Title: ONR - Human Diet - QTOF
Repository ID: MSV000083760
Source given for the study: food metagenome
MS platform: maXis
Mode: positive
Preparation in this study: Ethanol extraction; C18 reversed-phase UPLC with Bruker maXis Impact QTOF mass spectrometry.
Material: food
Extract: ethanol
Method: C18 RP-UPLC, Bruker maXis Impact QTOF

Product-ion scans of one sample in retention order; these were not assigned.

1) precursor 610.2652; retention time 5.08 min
strong (>30%): 251.091
medium (5-30%): 107.050 147.045 177.055 179.070 207.066 252.096 551.191
weak (<5%): 221.083 610.262

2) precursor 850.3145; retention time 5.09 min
strong (>30%): 251.090 772.448
medium (5-30%): 177.055 207.062 252.094 610.393 611.407 770.436 773.450 774.450 848.348

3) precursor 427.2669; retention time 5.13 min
strong (>30%): 427.267
medium (5-30%): 107.049 152.061

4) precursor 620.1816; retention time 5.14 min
strong (>30%): 477.990 540.006 558.017
medium (5-30%): 331.955 351.960 393.969 413.976 415.972 455.989 457.983 475.994 541.006
weak (<5%): 289.943 395.966 478.987

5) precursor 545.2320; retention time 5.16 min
strong (>30%): 251.091
medium (5-30%): 107.050 204.079 219.066 232.072 250.083 252.094 309.156
weak (<5%): 545.229

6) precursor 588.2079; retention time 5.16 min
strong (>30%): 251.091 310.165
medium (5-30%): 107.048 121.028 135.001 207.066 216.145 231.013 252.094 253.093 311.169 337.050 558.015 588.214
weak (<5%): 342.144

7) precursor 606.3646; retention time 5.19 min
strong (>30%): 177.055 606.361
medium (5-30%): 107.049 145.028 146.061 178.058 201.052 213.054 251.090 349.105 381.133 604.345
weak (<5%): 207.066 252.100

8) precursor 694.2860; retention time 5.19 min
strong (>30%): 193.086 221.081 411.146
medium (5-30%): 107.048 161.060 163.077 175.038 177.056 194.088 207.065 236.107 251.093 279.144 294.113 337.104 412.141 417.161 622.028 635.214 636.213 637.227 638.230 692.375 694.296
weak (<5%): 124.041 220.075

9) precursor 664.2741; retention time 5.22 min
strong (>30%): 381.133 605.201
medium (5-30%): 207.065 382.137 606.207 607.211 622.032 664.275
weak (<5%): 383.142

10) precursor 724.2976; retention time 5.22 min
strong (>30%): 207.067 221.081
medium (5-30%): 107.049 147.047 179.070 187.073 191.071 193.084 222.087 236.108 249.082 251.090 263.091 357.136 358.138 503.230 665.215 666.222 724.300
weak (<5%): 180.071 265.131 342.142

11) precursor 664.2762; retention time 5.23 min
strong (>30%): 381.133 605.201
medium (5-30%): 207.065 221.081 279.147 382.137 606.205 664.274
weak (<5%): 220.072 309.114

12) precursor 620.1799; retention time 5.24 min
strong (>30%): 477.990 540.007
medium (5-30%): 289.944 331.954 351.960 393.970 413.976 415.974 417.212 455.988 475.996 541.010 558.018
weak (<5%): 457.983

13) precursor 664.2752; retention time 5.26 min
strong (>30%): 221.081 279.147 381.133 605.200
medium (5-30%): 177.053 207.065 219.064 220.073 222.084 278.136 280.149 382.138 606.206 662.189 664.271
weak (<5%): 148.051 192.042 309.115 622.029

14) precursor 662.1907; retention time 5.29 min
strong (>30%): 220.072 221.080 279.147
medium (5-30%): 107.049 135.043 148.053 175.041 177.053 192.042 219.065 222.084 278.136 280.150 381.136 605.196 622.033 662.192
weak (<5%): 606.200

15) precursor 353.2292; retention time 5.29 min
strong (>30%): 353.230
medium (5-30%): 107.048
weak (<5%): 270.114 331.955 335.213

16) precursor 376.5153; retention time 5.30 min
strong (>30%): 115.087 140.984 188.070 205.029 207.020 231.124 243.096 257.113 339.188

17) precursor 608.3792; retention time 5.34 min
strong (>30%): 177.054 608.379
medium (5-30%): 87.044 145.028 178.058

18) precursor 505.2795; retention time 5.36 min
strong (>30%): 177.054
medium (5-30%): 107.048 145.029 146.034 178.058 225.073 376.154

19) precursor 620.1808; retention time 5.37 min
strong (>30%): 251.092 310.165 477.989 540.006 558.017
medium (5-30%): 125.991 167.070 191.070 197.027 250.146 252.095 269.938 287.948 289.942 311.168 331.954 351.959 369.027 393.970 413.976 415.972 455.988 457.984 475.994 541.009 620.182
weak (<5%): 290.928 329.959 352.944 353.956 395.969 478.988

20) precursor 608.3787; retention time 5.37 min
strong (>30%): 177.054 606.362 608.377
medium (5-30%): 87.043 145.027 178.056 195.067
weak (<5%): 221.079

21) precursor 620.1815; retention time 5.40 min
strong (>30%): 477.990 540.005 558.017
medium (5-30%): 251.092 289.942 291.939 310.165 331.953 351.961 393.970 413.978 415.971 455.988 457.983 475.994 541.010
weak (<5%): 125.991 269.936 290.928 333.950 353.955 373.965 478.990 559.019

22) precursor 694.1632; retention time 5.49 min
strong (>30%): 279.146
medium (5-30%): 135.043 219.063 220.072 280.150 529.279 691.329 692.332

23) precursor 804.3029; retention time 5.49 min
strong (>30%): 221.081
medium (5-30%): 163.021 195.047 222.084 804.302
weak (<5%): 107.048

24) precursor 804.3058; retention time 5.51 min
strong (>30%): 221.081
medium (5-30%): 107.049 195.048 222.085 698.242 804.302
weak (<5%): 163.020

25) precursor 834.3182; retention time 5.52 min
strong (>30%): 251.092
medium (5-30%): 163.022 195.047 252.094 309.156 834.314

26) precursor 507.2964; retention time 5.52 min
strong (>30%): 177.054
medium (5-30%): 145.029 149.059 178.059 505.333
weak (<5%): 117.032 119.085 121.028

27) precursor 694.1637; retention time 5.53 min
strong (>30%): 220.073 279.146
medium (5-30%): 219.066 278.138 280.150
weak (<5%): 192.039

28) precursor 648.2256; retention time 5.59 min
strong (>30%): 147.043 191.070 253.087 259.097 285.112 648.227
medium (5-30%): 107.049 116.999 119.049 131.048 136.076 148.047 153.056 207.064 225.091 251.091 254.087 260.102 283.096 286.115 307.067 331.066 370.135 443.114 444.123 469.098 589.163 590.153
weak (<5%): 154.056 232.073 317.050 323.057 467.129

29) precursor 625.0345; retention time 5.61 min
strong (>30%): 622.029
medium (5-30%): 540.006 623.032
weak (<5%): 477.990

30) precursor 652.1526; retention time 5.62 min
strong (>30%): 251.092 310.165
medium (5-30%): 252.094 311.169 417.213

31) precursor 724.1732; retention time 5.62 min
strong (>30%): 309.157
medium (5-30%): 232.074 250.083 310.159
weak (<5%): 219.066

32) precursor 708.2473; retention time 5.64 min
strong (>30%): 177.054 289.106 315.122 708.247
medium (5-30%): 107.050 117.000 145.027 161.058 175.041 178.059 191.067 207.067 221.081 249.025 251.093 283.096 285.112 307.064 313.107 316.125 335.058 400.151 473.123 474.136 497.126 499.108 525.124 649.172 705.980
weak (<5%): 113.024 137.060 162.062 192.070 222.081 255.102 399.149

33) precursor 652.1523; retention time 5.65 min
strong (>30%): 251.091 310.166
medium (5-30%): 107.049 177.054 252.093 311.170
weak (<5%): 313.171 357.133

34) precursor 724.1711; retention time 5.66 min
strong (>30%): 309.157
medium (5-30%): 232.076 250.085 310.161
weak (<5%): 251.087

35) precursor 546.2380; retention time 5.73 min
strong (>30%): 130.066 236.108 334.156
medium (5-30%): 107.049 108.052 131.067 177.053 237.108 335.155 346.160 440.200

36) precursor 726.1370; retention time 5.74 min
strong (>30%): 279.146
medium (5-30%): 219.064 220.074 221.077 278.139 280.151

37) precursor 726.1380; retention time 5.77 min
strong (>30%): 279.146
medium (5-30%): 192.041 219.065 220.074 280.151
weak (<5%): 221.077

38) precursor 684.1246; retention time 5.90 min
strong (>30%): 251.091 310.167
medium (5-30%): 221.082 311.168 417.216

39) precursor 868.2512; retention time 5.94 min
strong (>30%): 221.081 279.146
medium (5-30%): 192.041 219.063 220.074 222.084 278.136 280.152 868.250
weak (<5%): 177.055

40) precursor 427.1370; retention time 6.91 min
strong (>30%): 132.054 173.092 256.143
medium (5-30%): 131.046 133.058 147.078 159.078 241.121 257.146
weak (<5%): 164.047 174.096 177.087 289.122
